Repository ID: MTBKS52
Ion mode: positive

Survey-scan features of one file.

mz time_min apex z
218.870 18.05 1.4e1 -
109.026 18.05 1.0e1 -
141.000 18.05 9.1e0 -
454.783 18.05 8.1e0 -
372.808 18.05 4.1e0 -
509.725 18.05 3.4e1 -
494.818 18.05 2.0e1 -
206.442 18.05 1.5e1 -
187.961 18.05 1.0e1 -
365.798 18.05 9.1e0 -
169.980 18.06 3.1e1 -
230.885 18.06 1.5e1 -
507.732 18.06 1.2e1 -
184.985 18.07 2.2e1 -
131.976 18.07 1.5e1 -
235.881 18.07 8.1e0 -
566.717 18.07 7.1e0 -
163.946 18.07 4.1e0 -
330.805 18.08 6.1e0 -
141.750 18.08 5.1e0 -
112.018 18.10 2.3e1 -
481.731 18.10 1.3e1 -
124.965 18.10 8.1e0 -
415.759 18.10 5.1e0 -
108.963 18.10 8.1e0 -
318.799 18.11 3.2e1 -
149.953 18.11 2.2e1 -
144.985 18.11 1.5e1 -
669.644 18.11 5.1e0 -
276.330 18.11 4.1e0 -
109.958 18.13 5.1e0 -
270.888 18.14 1.3e1 -
126.975 18.15 1.1e1 -
236.947 18.15 8.1e0 -
525.708 18.16 1.4e1 -
102.018 18.16 6.1e0 -
404.812 18.16 6.1e0 -
206.429 18.16 5.1e0 -
176.975 18.17 6.1e0 -
552.652 18.17 5.1e0 -
